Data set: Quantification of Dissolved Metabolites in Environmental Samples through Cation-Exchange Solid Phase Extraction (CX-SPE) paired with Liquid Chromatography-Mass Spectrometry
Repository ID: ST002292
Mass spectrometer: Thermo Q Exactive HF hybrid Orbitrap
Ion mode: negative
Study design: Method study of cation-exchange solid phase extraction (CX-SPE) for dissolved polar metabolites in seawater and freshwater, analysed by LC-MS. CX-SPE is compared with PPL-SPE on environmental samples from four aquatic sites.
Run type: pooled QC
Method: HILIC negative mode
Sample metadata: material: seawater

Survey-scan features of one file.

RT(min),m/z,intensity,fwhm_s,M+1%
20.88,202.074,2.6e5,106,10
20.88,164.046,2.6e5,60,-
20.88,173.047,2.5e5,105,-
20.88,198.079,2.3e5,107,-
20.88,172.063,2.3e5,113,-
20.88,201.078,2.3e5,46,-
20.88,216.089,2.2e5,12,-
20.88,139.051,2.0e5,58,-
20.88,96.056,1.9e5,151,-
20.88,178.062,1.9e5,47,-
20.88,191.057,1.8e5,41,-
20.88,205.073,1.6e5,57,-
20.88,108.056,1.6e5,88,-
20.88,134.072,1.5e5,105,-
20.88,188.058,1.5e5,98,-
20.88,174.067,1.4e5,116,-
20.88,228.089,1.4e5,45,-
20.88,156.056,1.3e5,51,-
20.88,165.078,1.3e5,105,-
20.88,225.090,1.2e5,42,-
20.88,158.035,1.2e5,38,-
20.88,61.017,1.2e5,22,-
20.88,199.062,1.1e5,17,-
20.88,180.078,1.0e5,69,-
20.88,232.084,1.0e5,10,-
20.88,135.067,1.0e5,48,-
20.88,115.029,9.7e4,6,-
20.88,114.935,9.5e4,5,-
20.88,211.074,9.0e4,10,-
20.88,241.085,8.6e4,27,-
20.88,219.089,8.5e4,42,-
20.88,185.047,8.0e4,23,-
20.88,176.058,7.8e4,36,-
20.88,229.085,7.8e4,53,-
20.88,231.089,7.6e4,4,-
20.88,217.073,7.6e4,24,-
20.88,168.078,6.7e4,103,-
20.88,244.084,6.5e4,35,-
20.88,215.094,6.3e4,22,-
20.88,195.052,6.2e4,20,-
20.88,181.073,6.0e4,32,-
20.88,153.066,5.5e4,41,-
20.88,256.086,5.3e4,62,-
20.88,197.083,5.2e4,27,-
20.88,234.100,5.1e4,21,-
20.88,119.044,5.1e4,7,-
20.88,125.071,4.8e4,48,-
20.88,217.085,4.8e4,13,-
20.88,160.071,4.7e4,8,-
20.88,154.025,4.7e4,21,-
20.88,96.032,4.7e4,82,-
20.88,195.089,4.4e4,14,-
20.88,174.042,4.3e4,65,-
20.88,143.046,4.3e4,19,-
20.88,251.106,4.2e4,18,-
20.88,149.083,4.2e4,41,-
20.88,235.084,4.2e4,14,-
20.88,269.117,4.1e4,89,-
20.88,271.096,3.9e4,35,-
20.88,257.116,3.8e4,60,-
20.88,142.062,3.7e4,18,-
20.89,189.078,3.4e5,105,-
20.89,111.055,3.2e5,200,-
20.89,138.067,3.1e5,105,11
20.89,400.869,1.9e5,98,-
20.89,193.073,1.7e5,52,-
20.89,94.004,1.5e5,21,-
20.89,200.058,1.2e5,24,-
20.89,154.062,1.2e5,19,-
20.89,85.028,9.9e4,298,-
20.89,174.078,9.5e4,100,-
20.89,108.032,8.3e4,8,-
20.89,220.084,7.1e4,13,-
20.89,218.069,7.0e4,99,-
20.89,310.879,6.4e4,137,-
20.89,84.044,5.6e4,45,-
20.89,347.887,4.6e4,35,-
20.89,126.066,4.4e4,85,-
20.89,188.046,4.2e4,76,-
20.89,69.017,4.0e4,28,-
20.94,129.055,9.2e4,60,-
20.94,286.892,4.0e4,7,-
20.94,222.915,3.9e4,22,-
20.96,127.897,3.6e4,6,-
20.98,268.925,1.3e5,178,-
20.98,61.027,5.7e4,64,-
20.98,416.843,5.2e4,50,-
20.98,205.487,4.1e4,11,-
20.99,61.001,2.5e5,14,-
20.99,134.046,4.6e4,16,-
20.99,178.934,4.0e4,10,-
21.01,204.089,1.1e5,46,-
21.01,218.105,5.8e4,22,-
21.01,139.937,5.1e4,80,-
21.01,201.089,4.5e4,33,-
21.01,108.027,4.4e4,39,-
21.01,131.061,3.9e4,18,-
21.01,169.061,3.9e4,26,-
21.01,215.069,3.7e4,39,-
21.03,147.067,3.6e5,132,-
21.03,119.024,3.0e5,75,-
21.03,160.051,2.9e5,107,-
21.03,144.056,2.5e5,133,-
21.03,190.073,2.3e5,149,-
21.03,146.072,2.2e5,164,-
21.03,135.056,1.9e5,104,-
21.03,173.083,1.9e5,149,-
21.03,90.970,1.5e5,188,-
21.03,210.079,1.4e5,108,-
21.03,108.039,1.4e5,106,-
21.03,179.057,1.4e5,57,-
21.03,164.082,1.3e5,57,-
21.03,151.051,1.3e5,65,-
21.03,185.083,1.3e5,130,-
21.03,183.067,1.3e5,50,-
21.03,200.094,1.2e5,67,-
21.03,115.039,1.2e5,337,-
21.03,160.062,1.1e5,47,-
21.03,142.040,1.1e5,36,-
21.03,176.083,8.0e4,43,-
21.03,155.036,7.8e4,31,-
21.03,122.072,7.1e4,53,-
21.03,170.047,6.8e4,14,-
21.03,188.094,6.2e4,25,-
21.03,172.071,6.0e4,30,-
21.03,267.101,4.9e4,38,-
21.03,258.100,4.8e4,48,-
21.03,139.062,4.5e4,40,-
21.03,259.096,4.5e4,23,-
21.03,227.105,4.4e4,41,-
21.03,103.039,4.2e4,119,-
21.03,66.017,4.2e4,15,-
21.04,119.061,1.2e5,118,-
21.04,172.051,8.7e4,35,-
21.04,114.935,8.6e4,16,-
21.04,190.062,8.0e4,17,-
21.08,244.906,9.0e4,190,-
21.09,230.069,7.3e4,36,-
21.09,149.072,4.4e4,31,-
21.09,122.043,3.8e4,9,-
21.16,158.047,1.3e5,43,-
21.16,108.045,6.5e4,20,-
21.16,61.004,5.8e4,28,-
21.16,186.067,5.2e4,32,-
21.16,134.055,3.9e4,31,-
21.16,217.085,3.9e4,21,-
21.18,166.062,2.4e5,106,-
21.18,94.029,1.9e5,99,-
21.18,161.083,1.4e5,131,-
21.18,203.094,1.1e5,61,-
21.18,143.036,9.7e4,11,-
21.18,117.045,8.6e4,43,-
21.18,207.089,7.8e4,69,-
21.18,226.074,6.8e4,57,-
21.18,192.078,6.4e4,18,-
21.18,178.073,6.0e4,26,-
21.18,182.047,5.7e4,35,-
21.18,129.045,4.4e4,28,-
21.18,99.008,4.2e4,95,-
21.18,282.112,3.7e4,7,-
21.22,173.035,8.0e4,133,-
21.22,206.068,6.5e4,37,-
21.22,125.899,6.4e4,41,-
21.22,146.047,5.0e4,22,-
21.22,187.073,4.7e4,71,-
21.22,103.029,4.3e4,41,-
21.22,229.073,4.2e4,17,-
21.22,126.067,3.9e4,10,-
21.22,107.061,3.9e4,27,-
21.24,113.035,2.3e5,109,-
21.24,162.078,9.5e4,34,-
21.24,134.865,4.9e4,55,-
21.24,134.046,4.7e4,21,-
21.24,102.019,3.7e4,9,-
21.26,149.046,3.3e5,106,-
21.26,203.058,1.0e5,39,-
21.26,94.040,7.2e4,72,-
21.26,164.057,5.1e4,105,-
21.26,61.009,3.8e4,17,-
21.26,269.117,3.7e4,26,-
21.27,101.023,2.5e5,183,-
21.27,127.051,1.8e5,106,-
21.27,123.039,7.8e4,21,-
21.27,158.055,6.3e4,35,-
21.27,119.048,4.7e4,24,-
21.29,190.955,4.4e4,94,-
21.32,232.925,9.1e4,179,-
21.32,96.987,5.8e4,16,-
21.32,136.948,3.9e4,20,-
21.34,137.046,1.2e5,47,-
21.34,206.163,4.0e4,31,-
21.36,114.935,8.8e4,22,-
21.36,137.071,5.9e4,28,-
21.37,227.446,4.7e4,38,-
21.37,192.089,3.8e4,14,-
21.39,61.996,2.7e5,39,-
21.39,158.072,8.5e4,44,-
21.39,312.012,6.4e4,30,-
21.39,148.062,6.4e4,23,-
21.39,135.039,5.8e4,27,-
21.39,228.070,5.1e4,116,-
21.39,157.011,4.8e4,53,-
21.39,188.046,4.4e4,36,-
21.39,195.067,4.3e4,19,-
21.39,131.061,4.2e4,11,-
21.41,115.076,1.9e5,133,-
21.41,144.975,1.7e5,317,-
21.41,109.941,9.6e4,129,-
21.41,436.836,6.5e4,34,-
21.41,118.951,4.2e4,20,-
21.41,222.915,3.7e4,14,-
21.42,166.957,2.1e5,381,-
21.42,96.969,1.7e5,382,-
21.42,440.862,8.4e4,83,-
21.42,138.941,4.1e4,106,-
21.42,223.074,3.8e4,8,-
21.42,194.940,3.8e4,10,-
21.42,271.096,3.8e4,27,-
21.42,99.925,3.7e4,9,-
21.44,125.899,4.6e4,5,-
21.45,96.976,3.2e5,19,-
21.45,294.904,2.9e5,197,-
21.45,111.937,4.1e4,61,-
21.47,334.897,2.3e5,180,-
21.47,370.864,8.0e4,99,-
21.47,347.887,5.0e4,8,-
21.47,181.052,4.5e4,8,-
21.47,134.046,3.9e4,6,-
21.47,242.177,3.9e4,30,-
21.47,542.799,3.8e4,8,-
21.47,231.100,3.7e4,39,-
21.49,214.082,1.2e5,11,-
21.49,84.990,6.5e4,227,-
21.49,506.833,4.7e4,45,-
21.50,61.996,2.4e5,4,-
21.50,61.001,2.0e5,5,-
21.50,174.954,8.3e4,95,-
